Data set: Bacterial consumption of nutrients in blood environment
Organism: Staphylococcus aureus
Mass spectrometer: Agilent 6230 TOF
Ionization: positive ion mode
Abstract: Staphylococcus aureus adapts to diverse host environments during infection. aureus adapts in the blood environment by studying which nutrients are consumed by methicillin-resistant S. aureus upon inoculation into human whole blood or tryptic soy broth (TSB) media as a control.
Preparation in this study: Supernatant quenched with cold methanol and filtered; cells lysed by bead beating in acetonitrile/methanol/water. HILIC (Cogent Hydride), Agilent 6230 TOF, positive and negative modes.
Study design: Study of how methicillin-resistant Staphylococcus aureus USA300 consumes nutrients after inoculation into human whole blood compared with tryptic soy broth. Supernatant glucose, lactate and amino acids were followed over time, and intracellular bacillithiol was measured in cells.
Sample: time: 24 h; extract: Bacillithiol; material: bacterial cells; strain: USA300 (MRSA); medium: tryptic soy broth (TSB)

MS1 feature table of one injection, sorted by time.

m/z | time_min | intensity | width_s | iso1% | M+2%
321.034 | 15.79 | 6.4e3 | 119 | - | -
193.090 | 15.81 | 1.4e4 | 13 | - | -
273.078 | 15.81 | 6.3e3 | 24 | - | -
285.087 | 15.82 | 1.5e4 | 60 | - | -
337.064 | 15.82 | 9.1e3 | 77 | - | -
218.091 | 15.82 | 8.5e3 | 15 | - | -
170.090 | 15.82 | 6.1e3 | 19 | - | -
267.116 | 15.84 | 6.6e3 | 71 | - | -
257.069 | 15.86 | 2.8e4 | 109 | - | -
279.103 | 15.86 | 8.6e3 | 155 | - | -
236.089 | 15.86 | 6.9e3 | 51 | - | -
305.124 | 15.87 | 9.7e3 | 186 | - | -
243.058 | 15.89 | 2.6e4 | 96 | - | -
197.076 | 15.91 | 3.8e4 | 41 | - | -
216.051 | 15.91 | 2.3e4 | 231 | - | -
94.051 | 15.91 | 7.0e3 | 13 | - | -
113.067 | 15.91 | 6.9e3 | 437 | - | -
309.032 | 15.92 | 1.1e4 | 149 | - | -
323.047 | 15.94 | 1.6e4 | 142 | 20 | -
227.108 | 15.94 | 7.5e3 | 4 | - | -
184.032 | 15.96 | 1.6e4 | 5 | - | -
271.050 | 15.97 | 1.7e4 | 53 | - | -
271.083 | 15.97 | 1.2e4 | 39 | - | -
128.572 | 15.97 | 8.5e3 | 99 | - | -
273.080 | 15.97 | 6.5e3 | 32 | - | -
279.094 | 15.99 | 7.8e3 | 18 | - | -
255.055 | 15.99 | 6.2e3 | 48 | - | -
191.051 | 16.01 | 6.5e3 | 113 | - | -
189.084 | 16.02 | 1.0e4 | 249 | - | -
244.091 | 16.06 | 8.7e3 | 8 | - | -
218.094 | 16.07 | 8.4e3 | 17 | - | -
322.187 | 16.09 | 1.2e4 | 43 | - | -
359.063 | 16.09 | 9.5e3 | 188 | - | -
150.125 | 16.09 | 6.7e3 | 84 | - | -
271.064 | 16.12 | 1.4e4 | 13 | - | -
213.106 | 16.12 | 8.0e3 | 40 | - | -
213.103 | 16.16 | 7.5e3 | 9 | - | -
258.056 | 16.16 | 7.4e3 | 9 | - | -
184.032 | 16.17 | 1.4e4 | 10 | - | -
184.058 | 16.17 | 1.1e4 | 10 | - | -
200.019 | 16.17 | 7.7e3 | 6 | - | -
245.061 | 16.19 | 1.4e4 | 84 | - | -
204.041 | 16.24 | 7.5e3 | 11 | - | -
279.089 | 16.24 | 7.4e3 | 5 | - | -
223.082 | 16.24 | 7.1e3 | 8 | - | -
91.074 | 16.26 | 9.3e3 | 349 | - | -
195.072 | 16.29 | 7.4e3 | 11 | - | -
200.031 | 16.36 | 7.4e3 | 114 | - | -
258.055 | 16.37 | 7.1e3 | 26 | - | -
186.073 | 16.37 | 6.3e3 | 16 | - | -
271.060 | 16.41 | 1.2e4 | 7 | - | -
144.119 | 16.51 | 8.3e3 | 95 | - | -
275.079 | 16.51 | 6.6e3 | 5 | - | -
184.058 | 16.61 | 1.0e4 | 81 | - | -
244.093 | 16.61 | 6.9e3 | 51 | - | -
223.091 | 16.62 | 6.4e3 | 15 | - | -
285.085 | 16.67 | 1.0e4 | 39 | - | -
186.068 | 16.79 | 6.4e3 | 205 | - | -
213.110 | 16.81 | 7.5e3 | 32 | - | -
271.049 | 16.82 | 1.0e4 | 10 | - | -
224.100 | 16.82 | 6.3e3 | 8 | - | -
197.578 | 16.84 | 6.0e3 | 9 | - | -
255.116 | 16.87 | 8.6e3 | 14 | - | -
144.117 | 16.87 | 8.1e3 | 30 | - | -
227.114 | 16.89 | 7.7e3 | 24 | - | -
271.064 | 16.96 | 9.3e3 | 9 | - | -
204.046 | 17.01 | 5.9e3 | 226 | - | -
322.185 | 17.11 | 1.2e4 | 85 | - | -
337.066 | 17.12 | 6.7e3 | 101 | - | -
271.049 | 17.22 | 9.7e3 | 30 | - | -
285.089 | 17.24 | 9.8e3 | 17 | - | -
227.118 | 17.24 | 7.5e3 | 21 | - | -
224.095 | 17.26 | 6.3e3 | 21 | - | -
737.790 | 17.27 | 1.5e4 | 14 | - | -
91.047 | 17.44 | 7.0e3 | 19 | - | -
184.097 | 17.49 | 1.2e4 | 136 | - | -
285.086 | 17.51 | 9.0e3 | 24 | - | -
227.119 | 17.52 | 7.4e3 | 16 | - | -
279.082 | 17.52 | 6.7e3 | 5 | - | -
231.116 | 17.54 | 5.9e3 | 40 | - | -
255.119 | 17.57 | 9.6e3 | 78 | - | -
271.066 | 17.64 | 8.6e3 | 8 | - | -
233.076 | 17.66 | 6.9e3 | 34 | - | -
255.120 | 17.67 | 9.2e3 | 23 | - | -
271.049 | 17.71 | 8.9e3 | 18 | - | -
182.993 | 17.72 | 6.2e3 | 137 | - | -
271.086 | 17.76 | 7.0e3 | 16 | - | -
200.001 | 17.81 | 1.1e4 | 114 | - | -
227.118 | 17.81 | 6.5e3 | 7 | - | -
184.032 | 17.82 | 9.1e3 | 20 | - | -
258.049 | 17.82 | 8.0e3 | 54 | - | -
184.060 | 17.82 | 6.8e3 | 19 | - | -
91.070 | 17.89 | 8.4e3 | 14 | - | -
128.573 | 17.89 | 6.6e3 | 66 | - | -
335.109 | 17.95 | 7.8e3 | 141 | - | -
213.111 | 17.97 | 8.5e3 | 58 | - | -
245.057 | 17.97 | 8.4e3 | 35 | - | -
285.086 | 18.10 | 8.1e3 | 26 | - | -
227.121 | 18.10 | 7.2e3 | 47 | - | -
245.060 | 18.12 | 9.0e3 | 13 | - | -
224.096 | 18.19 | 6.7e3 | 25 | - | -
183.094 | 18.22 | 2.1e4 | 219 | - | -
233.078 | 18.22 | 6.3e3 | 12 | - | -
271.049 | 18.24 | 7.4e3 | 5 | - | -
264.099 | 18.32 | 6.6e3 | 57 | - | -
184.033 | 18.34 | 7.6e3 | 9 | - | -
136.130 | 18.34 | 7.2e3 | 308 | - | -
245.059 | 18.40 | 8.9e3 | 19 | - | -
144.119 | 18.44 | 8.3e3 | 142 | - | -
271.049 | 18.47 | 7.6e3 | 31 | - | -
195.113 | 18.47 | 6.9e3 | 9 | - | -
224.095 | 18.54 | 6.1e3 | 20 | - | -
176.142 | 18.55 | 6.6e3 | 86 | - | -
195.120 | 18.55 | 6.5e3 | 27 | - | -
233.080 | 18.55 | 6.1e3 | 26 | - | -
285.088 | 18.57 | 8.5e3 | 55 | - | -
233.074 | 18.57 | 5.9e3 | 6 | - | -
279.078 | 18.59 | 8.5e3 | 24 | - | -
191.053 | 18.59 | 6.9e3 | 106 | - | -
184.098 | 18.67 | 1.2e4 | 37 | - | -
200.004 | 18.72 | 1.1e4 | 195 | - | -
186.066 | 18.75 | 6.2e3 | 227 | - | -
258.047 | 18.82 | 8.9e3 | 88 | - | -
227.124 | 18.85 | 7.0e3 | 35 | - | -
285.092 | 18.87 | 8.2e3 | 7 | - | -
153.079 | 18.87 | 7.2e3 | 151 | - | -
184.086 | 18.94 | 1.2e4 | 16 | - | -
245.056 | 18.95 | 7.9e3 | 18 | - | -
217.013 | 18.95 | 6.1e3 | 20 | - | -
224.102 | 18.95 | 6.0e3 | 4 | - | -
279.066 | 19.00 | 7.7e3 | 9 | - | -
322.183 | 19.12 | 7.4e3 | 14 | - | -
245.056 | 19.14 | 7.4e3 | 8 | - | -
285.088 | 19.17 | 7.9e3 | 28 | - | -
245.059 | 19.19 | 7.1e3 | 34 | - | -
305.126 | 19.24 | 8.3e3 | 28 | - | -
184.085 | 19.25 | 1.2e4 | 13 | - | -
279.067 | 19.25 | 6.9e3 | 9 | - | -
91.071 | 19.34 | 8.4e3 | 16 | - | -
231.004 | 19.34 | 6.1e3 | 374 | - | -
227.124 | 19.35 | 7.5e3 | 35 | - | -
271.049 | 19.37 | 6.4e3 | 6 | - | -
279.066 | 19.39 | 7.3e3 | 5 | - | -
209.083 | 19.44 | 8.4e3 | 37 | - | -
305.128 | 19.44 | 7.8e3 | 39 | - | -
200.002 | 19.45 | 9.7e3 | 12 | - | -
183.092 | 19.47 | 2.0e4 | 145 | - | -
221.117 | 19.57 | 7.4e3 | 14 | - | -
285.088 | 19.59 | 8.0e3 | 21 | - | -
183.090 | 19.60 | 1.8e4 | 11 | - | -
279.066 | 19.62 | 7.9e3 | 7 | - | -
279.098 | 19.62 | 6.1e3 | 7 | - | -
271.049 | 19.69 | 6.8e3 | 18 | - | -
279.074 | 19.72 | 7.9e3 | 6 | - | -
91.071 | 19.75 | 9.1e3 | 11 | - | -
279.066 | 19.79 | 8.1e3 | 32 | - | -
150.126 | 19.84 | 6.9e3 | 52 | - | -
500.694 | 19.85 | 6.9e3 | 11 | - | -
83.052 | 19.90 | 1.9e4 | 388 | - | -
221.117 | 19.90 | 7.4e3 | 16 | - | -
305.128 | 20.05 | 7.3e3 | 12 | - | -
91.074 | 20.12 | 9.2e3 | 35 | - | -
258.046 | 20.15 | 8.6e3 | 43 | - | -
224.101 | 20.19 | 7.1e3 | 10 | - | -
258.049 | 20.20 | 7.7e3 | 14 | - | -
500.694 | 20.20 | 7.4e3 | 8 | - | -
271.049 | 20.20 | 6.9e3 | 19 | - | -
285.087 | 20.24 | 7.5e3 | 14 | - | -
245.054 | 20.27 | 8.3e3 | 26 | - | -
224.096 | 20.27 | 6.4e3 | 6 | - | -
144.116 | 20.29 | 6.8e3 | 4 | - | -
189.087 | 20.29 | 6.3e3 | 140 | - | -
103.091 | 20.39 | 2.5e4 | 513 | - | -
209.083 | 20.40 | 7.7e3 | 55 | - | -
279.066 | 20.42 | 8.6e3 | 8 | - | -
305.125 | 20.42 | 7.6e3 | 26 | - | -
184.085 | 20.44 | 1.0e4 | 13 | - | -
193.157 | 20.44 | 5.9e3 | 141 | - | -
217.012 | 20.47 | 6.1e3 | 71 | - | -
224.101 | 20.52 | 6.1e3 | 14 | - | -
285.089 | 20.55 | 7.2e3 | 15 | - | -
195.118 | 20.55 | 6.6e3 | 20 | - | -
150.126 | 20.55 | 6.1e3 | 25 | - | -
143.029 | 20.57 | 6.5e3 | 8 | - | -
271.050 | 20.57 | 6.3e3 | 9 | - | -
279.074 | 20.60 | 7.7e3 | 8 | - | -
178.136 | 20.67 | 7.6e3 | 37 | - | -
227.125 | 20.67 | 7.3e3 | 75 | - | -
184.086 | 20.70 | 1.1e4 | 9 | - | -
279.066 | 20.70 | 7.9e3 | 10 | - | -
83.054 | 20.72 | 1.8e4 | 11 | - | -
285.088 | 20.75 | 7.1e3 | 6 | - | -
227.121 | 20.75 | 6.8e3 | 9 | - | -
271.049 | 20.80 | 5.9e3 | 7 | - | -
258.046 | 20.85 | 8.3e3 | 55 | - | -
245.059 | 20.85 | 7.2e3 | 19 | - | -
224.100 | 20.99 | 6.0e3 | 10 | - | -
195.115 | 21.00 | 6.2e3 | 17 | - | -
305.123 | 21.04 | 8.0e3 | 9 | - | -
285.086 | 21.04 | 6.7e3 | 8 | - | -
